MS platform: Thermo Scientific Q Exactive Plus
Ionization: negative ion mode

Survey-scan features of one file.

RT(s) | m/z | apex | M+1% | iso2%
681 | 449.2544 | 2.8e5 | 24 | -
681 | 273.0770 | 2.8e5 | 16 | -
681 | 553.2867 | 1.5e5 | - | -
682 | 499.3278 | 9.6e5 | 30 | -
682 | 505.2446 | 1.7e5 | - | -
682 | 485.2218 | 1.2e5 | - | -
683 | 602.2604 | 6.4e5 | 36 | 9
683 | 585.2316 | 6.2e5 | 31 | -
683 | 1035.5360 | 4.7e5 | 67 | -
683 | 553.2214 | 3.1e5 | 32 | 32
683 | 443.2109 | 2.5e5 | - | -
683 | 602.2230 | 1.8e5 | 42 | -
683 | 643.3347 | 1.5e5 | 34 | -
683 | 421.2594 | 1.4e5 | - | -
683 | 810.4335 | 1.3e5 | 53 | -
683 | 624.2422 | 1.3e5 | - | -
683 | 617.1692 | 1.0e5 | 44 | -
684 | 359.2076 | 9.4e5 | 17 | -
684 | 551.3046 | 4.2e5 | 32 | -
684 | 391.1255 | 3.9e5 | 22 | -
684 | 572.3260 | 2.8e5 | 30 | -
684 | 421.1301 | 1.8e5 | 25 | -
684 | 357.2284 | 1.7e5 | 24 | -
684 | 520.3275 | 1.4e5 | - | -
684 | 367.2129 | 9.2e4 | - | -
685 | 469.2803 | 7.5e5 | 26 | -
685 | 423.2753 | 3.9e5 | 28 | -
685 | 481.3168 | 3.9e5 | - | -
685 | 513.3430 | 3.3e5 | 32 | -
685 | 495.3329 | 2.3e5 | 29 | -
685 | 527.3226 | 1.2e5 | 35 | -
685 | 371.2439 | 1.0e5 | 25 | -
685 | 413.2180 | 9.3e4 | - | -
686 | 483.3330 | 8.4e5 | 28 | -
686 | 530.1303 | 5.0e5 | 23 | -
686 | 481.0908 | 3.9e5 | 21 | 30
686 | 915.4007 | 2.8e5 | 49 | -
686 | 375.1846 | 1.1e5 | 25 | -
686 | 568.3280 | 9.3e4 | - | -
686 | 487.2007 | 5.3e5 | 24 | -
